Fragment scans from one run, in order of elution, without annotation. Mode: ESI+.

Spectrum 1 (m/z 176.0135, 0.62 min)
78.9851	25
97.9655	19
116.0460	19
120.9528	46
123.9965	20
130.0681	21
138.9517	100
140.9633	29
153.9676	19
156.9627	94
157.0067	18
157.9626	22
158.9711	31
164.9640	19

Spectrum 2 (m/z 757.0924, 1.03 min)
136.0708	22
254.0794	11
424.8522	15
440.8493	11
524.5679	11
534.1086	14
543.7956	15
552.2607	13
556.2670	10
584.7785	11
590.8175	13
617.2036	12
644.0115	100
646.0063	12

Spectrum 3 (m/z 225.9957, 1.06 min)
111.0322	17
114.0961	15
120.9533	26
138.9640	15
154.9433	12
156.9748	34
166.9574	40
169.9403	14
172.9348	14
174.9851	100
175.0667	13
184.9708	63
202.9803	12
204.9281	14

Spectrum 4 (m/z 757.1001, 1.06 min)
136.0713	26
419.3546	7
426.4064	8
517.0458	7
518.4843	8
546.0831	11
564.7618	8
590.7109	14
604.7421	8
614.6575	10
644.0088	100
645.0218	17
648.7805	7
652.2892	7

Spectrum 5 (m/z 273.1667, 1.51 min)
149.1026	12
157.0041	12
161.0275	13
164.9281	12
175.1588	12
180.9292	12
180.9707	13
198.9324	38
207.0338	17
216.9391	24
234.9508	100
243.8977	12
252.9605	22
266.9483	12

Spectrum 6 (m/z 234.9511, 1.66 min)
119.0809	10
125.1102	11
134.9409	17
158.9882	10
174.9827	15
184.9478	11
186.9321	15
193.9521	13
197.9090	13
198.9306	28
208.9691	11
216.9433	29
217.9402	11
234.9510	100

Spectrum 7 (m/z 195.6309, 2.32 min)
107.0495	12
117.0870	13
120.9520	37
124.1094	12
134.9398	14
138.9621	52
138.9902	14
152.9554	18
156.9707	100
174.9809	71
176.9642	19
176.9804	16
184.9695	12
193.9466	11

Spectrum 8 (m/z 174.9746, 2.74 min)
53.9819	12
78.9887	14
93.0583	12
119.0397	13
122.9494	20
123.9546	12
134.9404	12
134.9791	12
138.9634	22
152.9628	13
156.9629	24
158.9566	21
163.9644	14
174.9740	100

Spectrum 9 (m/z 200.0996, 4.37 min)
109.0014	13
116.0054	12
118.9508	12
122.9508	13
137.9703	11
138.9525	32
140.9619	35
153.9553	11
156.9632	49
158.9688	12
166.9488	11
174.9717	100
175.9726	26
193.9523	11

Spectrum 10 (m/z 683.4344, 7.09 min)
187.0380	3
189.0662	4
294.9013	3
363.3802	3
375.2458	3
403.8343	4
407.3069	3
462.3206	4
474.1414	3
522.6071	3
532.9834	3
549.9038	4
557.3013	4
683.4338	100

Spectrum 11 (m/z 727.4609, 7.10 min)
121.0281	2
243.1205	2
406.3687	2
419.2244	2
420.6909	2
421.9028	3
423.3005	2
424.9094	2
451.3162	2
493.3083	2
507.2564	2
551.9522	2
636.2888	2
727.4591	100

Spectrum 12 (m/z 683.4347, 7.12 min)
127.0456	2
134.0937	2
208.1683	2
341.2085	2
375.8434	2
425.3322	2
434.1801	2
458.8442	2
491.8310	2
556.2019	2
602.6086	3
616.7499	2
681.2686	2
683.4351	100

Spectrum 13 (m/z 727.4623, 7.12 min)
139.0677	4
301.1649	4
302.1490	4
345.2425	4
357.2378	4
368.8887	5
426.5220	4
429.8581	4
471.7513	5
478.8025	4
502.7407	4
564.7712	4
720.9241	5
727.4597	100

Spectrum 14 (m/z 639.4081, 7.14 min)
321.2108	2
339.2234	5
357.2306	4
358.2359	3
365.1276	4
365.2816	2
366.3157	2
392.8777	2
413.8125	2
451.8320	2
460.9116	2
477.9848	2
503.1773	2
639.4076	100

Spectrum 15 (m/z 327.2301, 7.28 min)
95.0845	12
99.1100	13
123.1191	14
145.9901	16
179.0026	12
208.0706	13
211.1069	12
213.1434	13
223.0055	13
244.9296	14
268.9072	14
282.9136	13
285.1725	18
327.2285	100

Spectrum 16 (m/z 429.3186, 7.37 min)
91.0498	6
97.0605	6
103.0413	7
145.0980	6
201.0932	6
226.9505	6
267.9108	8
283.8910	7
302.8923	6
311.2927	16
324.3266	19
371.1901	8
427.1831	7
429.3183	100

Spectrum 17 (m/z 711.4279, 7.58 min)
98.0855	10
176.1336	11
222.8956	9
240.9324	10
259.0658	11
285.0172	9
302.8873	11
324.1745	10
438.8562	9
447.9776	9
474.1154	11
517.9413	9
561.2761	9
711.4252	100

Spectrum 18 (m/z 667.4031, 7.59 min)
125.0614	6
190.0053	6
227.0555	6
259.7579	6
287.1203	6
301.8796	6
326.1790	6
343.2261	8
368.2171	6
388.8496	7
395.2339	6
551.2575	6
557.9991	6
667.4033	100

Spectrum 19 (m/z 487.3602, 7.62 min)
159.9447	9
216.0196	9
228.9947	9
232.9282	9
240.9214	19
253.9086	9
283.9181	11
293.8922	10
303.8931	9
305.1507	11
325.2079	12
404.1839	9
452.3099	9
487.3620	100

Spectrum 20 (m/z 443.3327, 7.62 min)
94.0698	15
147.0442	13
157.0416	11
164.9283	11
186.1313	11
213.0438	11
223.9032	11
224.9813	10
256.2263	10
308.9039	12
319.2011	10
327.0807	10
359.2337	10
443.3343	100

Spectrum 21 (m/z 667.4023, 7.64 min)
272.9420	11
276.8973	11
282.8303	11
343.2274	11
350.2161	10
365.2932	10
374.1920	10
418.4154	11
431.1533	11
532.3281	11
563.7994	10
664.4724	29
665.4679	23
667.4010	100

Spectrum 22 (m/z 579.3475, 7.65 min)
122.1087	9
222.9877	8
243.0881	9
271.1453	11
291.2313	9
298.9883	8
301.1427	19
311.2516	12
328.9490	8
430.1586	9
450.8309	9
496.7721	9
576.4208	15
579.3487	100

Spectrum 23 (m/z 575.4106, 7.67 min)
53.9613	6
147.0779	6
209.0468	6
240.9234	7
254.0320	6
257.0542	6
286.8663	7
293.9567	6
315.1401	6
315.1754	6
321.8846	6
343.2216	6
409.1107	6
575.4133	100

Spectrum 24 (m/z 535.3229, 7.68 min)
195.9395	8
213.0408	7
267.1648	16
285.1716	8
303.1867	12
312.3865	9
343.2305	9
348.0911	8
363.3881	8
410.0360	8
449.2184	8
532.3920	30
533.3909	14
535.3243	100

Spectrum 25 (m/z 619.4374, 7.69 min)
248.9783	20
269.9417	16
274.9319	16
287.9496	19
289.9418	19
309.9503	28
331.9596	28
393.9692	36
455.9969	24
475.9957	27
477.9867	20
540.0061	100
558.0193	24
619.4390	70

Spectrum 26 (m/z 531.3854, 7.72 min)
151.1465	8
161.1413	10
171.1568	10
173.0999	11
195.1086	9
273.0374	8
301.1320	8
304.2697	9
321.8992	9
331.6628	10
373.1277	8
471.2379	8
494.0912	10
531.3868	100

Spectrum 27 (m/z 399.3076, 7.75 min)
98.9716	6
109.1093	7
134.1005	7
142.0514	6
146.0694	6
175.0748	6
225.0855	6
278.1490	7
287.1155	7
291.8915	7
343.1646	6
357.2073	6
371.0757	6
399.3065	100

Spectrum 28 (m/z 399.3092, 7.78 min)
116.9881	11
119.0462	10
151.1195	10
199.1023	12
206.1180	12
212.1394	10
215.0389	11
246.9564	13
271.0927	11
304.1842	12
323.0484	10
352.3658	10
379.3304	10
399.3094	100

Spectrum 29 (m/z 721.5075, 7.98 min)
254.9834	14
322.9840	15
327.2254	17
331.1986	14
373.2286	31
374.2494	24
398.8224	13
410.2897	16
487.1729	15
495.2755	14
511.7261	13
570.7402	15
650.1845	15
721.5032	100

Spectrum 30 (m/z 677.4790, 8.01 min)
272.0067	11
321.1574	13
345.2390	10
351.2584	13
353.1312	10
368.2817	10
430.3733	11
533.3053	10
536.7632	10
567.1745	13
579.4597	11
586.7756	10
664.4400	10
677.4774	100

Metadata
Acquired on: maXis
Run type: blank
Method: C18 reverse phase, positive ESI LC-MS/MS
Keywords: Metabolomics
MassIVE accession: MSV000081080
